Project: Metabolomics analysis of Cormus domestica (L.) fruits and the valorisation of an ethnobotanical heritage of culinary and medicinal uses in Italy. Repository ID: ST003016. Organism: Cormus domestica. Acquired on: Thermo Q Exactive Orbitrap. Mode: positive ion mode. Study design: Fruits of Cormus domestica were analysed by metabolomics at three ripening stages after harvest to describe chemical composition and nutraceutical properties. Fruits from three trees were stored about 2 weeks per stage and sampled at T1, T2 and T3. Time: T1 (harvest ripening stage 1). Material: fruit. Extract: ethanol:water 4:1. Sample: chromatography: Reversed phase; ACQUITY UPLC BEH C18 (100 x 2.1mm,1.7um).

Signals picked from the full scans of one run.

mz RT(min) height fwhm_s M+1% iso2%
266.160 0.44 3.4e6 3 9 -
265.112 0.44 3.1e6 2 - -
276.871 0.44 2.9e6 2 - -
528.755 0.44 2.8e6 1 - -
213.074 0.44 2.4e6 2 - -
796.613 0.44 2.2e6 1 - -
210.882 0.44 2.2e6 1 - -
878.575 0.44 2.2e6 1 - -
112.896 0.44 2.1e6 2 - -
610.718 0.44 2.1e6 1 - -
444.794 0.44 1.9e6 1 - -
126.920 0.44 1.8e6 1 - -
630.689 0.44 1.7e6 1 - -
360.832 0.44 1.7e6 1 - -
378.804 0.44 1.6e6 1 - -
694.679 0.44 1.2e6 1 - -
612.716 0.44 1.2e6 1 - -
962.536 0.44 1.2e6 1 - -
262.068 0.45 3.2e6 1 - -
794.615 0.45 3.2e6 1 - -
208.972 0.45 1.0e7 1 - -
106.049 0.45 5.5e6 1 - -
214.850 0.45 3.6e6 1 - -
351.882 0.45 9.9e5 2 - -
134.044 0.46 9.2e6 1 - -
99.044 0.46 6.6e6 2 - -
171.016 0.46 4.5e6 1 - -
185.042 0.46 1.9e6 2 - -
309.058 0.46 6.7e6 1 - -
288.129 0.46 5.8e6 2 - -
175.119 0.46 4.3e6 4 12 -
217.011 0.46 4.1e6 1 - -
399.089 0.46 4.0e6 1 - -
122.081 0.46 3.6e6 3 - -
286.113 0.46 3.4e6 2 - -
223.029 0.46 3.3e6 1 - -
203.032 0.46 2.7e6 1 - -
185.032 0.46 2.4e6 1 - -
397.074 0.46 2.3e6 1 - -
235.021 0.46 2.0e6 2 - -
189.016 0.46 1.8e6 1 - -
242.102 0.46 1.4e6 3 - -
237.037 0.46 1.1e6 2 - -
270.118 0.47 7.0e6 1 - -
272.133 0.47 5.1e6 2 - -
455.116 0.47 4.5e6 1 - -
88.039 0.47 2.7e6 2 - -
705.184 0.47 2.6e6 2 - -
224.112 0.47 2.4e6 4 - -
268.103 0.47 7.0e6 3 - -
295.113 0.47 6.9e6 2 - -
248.112 0.47 6.8e6 2 - -
309.129 0.47 6.8e6 2 - -
265.091 0.47 6.6e6 2 - -
365.165 0.47 3.9e6 3 - -
250.092 0.47 3.9e6 2 - -
102.055 0.47 3.6e6 4 - -
687.173 0.47 3.1e6 1 - -
84.044 0.47 2.4e6 3 - -
132.065 0.47 1.8e6 4 - -
84.052 0.47 1.5e6 5 - -
159.076 0.47 1.4e6 1 - -
432.171 0.47 1.4e6 3 - -
304.150 0.47 1.3e6 2 - -
291.107 0.48 8.0e6 2 - -
149.026 0.48 7.8e6 2 - -
234.097 0.48 7.6e6 2 - -
129.065 0.48 7.4e6 2 - -
252.107 0.48 7.1e6 2 - -
211.060 0.48 6.7e6 4 - -
310.113 0.48 6.7e6 2 - -
134.081 0.48 5.9e6 4 - -
282.118 0.48 5.5e6 2 - -
100.075 0.48 4.2e6 2 - -
430.155 0.48 4.0e6 2 - -
296.097 0.48 2.9e6 3 - -
451.144 0.48 2.8e6 2 - -
243.118 0.48 2.5e6 2 - -
345.058 0.48 2.5e6 1 - -
458.150 0.48 2.3e6 2 - -
183.065 0.48 2.3e6 5 - -
427.144 0.48 2.3e6 1 - -
177.087 0.48 2.2e6 2 - -
327.128 0.48 2.2e6 2 - -
353.084 0.48 2.2e6 2 - -
277.091 0.48 2.1e6 2 - -
273.097 0.48 2.1e6 2 - -
446.186 0.48 2.0e6 2 - -
264.107 0.48 1.9e6 3 - -
469.155 0.48 1.7e6 2 - -
235.092 0.48 1.6e6 1 - -
74.023 0.48 1.5e6 3 - -
150.076 0.48 1.3e6 5 - -
310.095 0.48 1.3e6 1 - -
292.102 0.48 1.3e6 2 - -
199.060 0.48 9.6e6 4 13 -
507.191 0.48 9.3e6 2 24 -
241.070 0.48 9.3e6 4 15 -
110.060 0.48 9.1e6 2 - -
144.065 0.48 7.5e6 4 - -
